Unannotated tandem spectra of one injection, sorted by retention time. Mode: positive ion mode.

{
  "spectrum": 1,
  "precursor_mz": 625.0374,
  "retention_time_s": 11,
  "mz": [622.0286,623.0317,540.0057,477.9892,558.0176,475.9937,455.9873,393.9705,541.0092,415.9720,413.9772,331.9528,351.9593,289.9422],
  "int": [100,19,12,4,4,3,2,2,2,2,2,1,1,1]
}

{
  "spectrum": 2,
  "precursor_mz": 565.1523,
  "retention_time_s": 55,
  "mz": [188.0699,565.1530,205.0956,189.0722,146.0587,381.0780,159.0904,303.1372,144.0817,132.0823,403.0994,301.1226,190.0734,118.0659,206.0993],
  "int": [100,32,22,14,6,4,3,1,1,1,1,1,1,1,1]
}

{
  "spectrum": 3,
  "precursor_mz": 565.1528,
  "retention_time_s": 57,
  "mz": [188.0701,565.1508,205.0959,189.0730,146.0601,381.0816,144.0807,159.0920,403.0992,142.0629,206.1006,132.0802],
  "int": [100,23,17,12,6,3,3,2,2,2,2,1]
}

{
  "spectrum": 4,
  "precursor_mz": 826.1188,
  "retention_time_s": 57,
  "mz": [622.0292,188.0699,623.0320,205.0956,381.0758,189.0768,146.0591,624.0327,206.1008,539.9957,565.1568,127.0383],
  "int": [100,31,15,10,4,3,3,2,2,2,1,1]
}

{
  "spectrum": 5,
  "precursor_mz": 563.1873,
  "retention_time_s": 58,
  "mz": [188.0700,205.0970,189.0730,146.0606,206.1000,85.0280,381.0763,159.0892,132.0791,219.0655,403.0996,109.0281,145.0505,144.0808,147.0634,170.0564,143.0701,171.0713,219.0183,249.0639,317.1241,303.1434],
  "int": [100,23,16,12,3,3,3,3,2,2,2,2,2,2,1,1,1,1,1,1,1,1]
}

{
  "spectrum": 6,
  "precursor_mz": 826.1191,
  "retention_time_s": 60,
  "mz": [622.0303,188.0701,623.0332,205.0977,189.0737,381.0768,146.0613,624.0294,433.1690,206.0977,203.0547,644.0085,467.1080,159.0939,471.1047],
  "int": [100,44,20,9,5,4,3,3,2,2,2,2,1,1,1]
}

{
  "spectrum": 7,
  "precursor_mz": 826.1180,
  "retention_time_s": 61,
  "mz": [622.0281,188.0700,623.0322,205.0972,189.0743,146.0591,624.0392,433.1664,381.0835,203.0529,644.0126,540.0185,144.0777,209.0788,621.8911,249.0599],
  "int": [100,34,19,14,8,5,5,3,3,2,2,1,1,1,1,1]
}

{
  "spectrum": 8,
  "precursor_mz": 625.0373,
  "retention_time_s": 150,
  "mz": [622.0290,623.0318,540.0061,477.9902,558.0175,475.9941,393.9713,455.9878,415.9726,541.0087,413.9763,331.9537],
  "int": [100,18,12,5,4,2,2,2,2,2,2,1]
}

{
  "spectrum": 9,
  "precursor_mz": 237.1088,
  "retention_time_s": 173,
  "mz": [159.0437,131.0494,103.0541,131.0824,139.0053,131.0008],
  "int": [100,53,12,6,6,5]
}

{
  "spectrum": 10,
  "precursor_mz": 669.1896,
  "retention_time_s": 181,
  "mz": [346.0894,185.0415,347.0923,184.0361,622.0326,425.1411,348.0994,343.1372,202.0479],
  "int": [100,20,15,13,5,3,2,1,1]
}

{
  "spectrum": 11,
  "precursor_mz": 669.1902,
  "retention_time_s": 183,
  "mz": [346.0886,347.0940,185.0412,184.0363,622.0288,348.0953,425.1458,343.1358,162.0519,345.1189,186.0435],
  "int": [100,20,15,14,4,2,2,2,1,1,1]
}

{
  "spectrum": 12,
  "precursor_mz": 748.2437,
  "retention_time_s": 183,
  "mz": [425.1423,426.1452,346.0884,427.1507,347.0927,184.0342,343.1365,373.1832,133.0478,441.1090,362.1183,98.0332,185.0396,162.0581,343.0770,427.1122,484.0951],
  "int": [100,26,21,3,3,2,2,2,2,2,2,2,1,1,1,1,1]
}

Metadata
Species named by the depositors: Homo sapiens
Instrument: maXis
Study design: A foodomics reference dataset profiling metabolites of many foods, beverages, feces and plasma by untargeted LC-MS/MS. Each run is a different food item, so there is no designed comparison between conditions.
This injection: method: C18 RP-UHPLC, positive polarity, Bruker maXis Impact; extract: ethanol; material: oregano
Project: CIAO C18-LC-MS/MS Positive Polarity
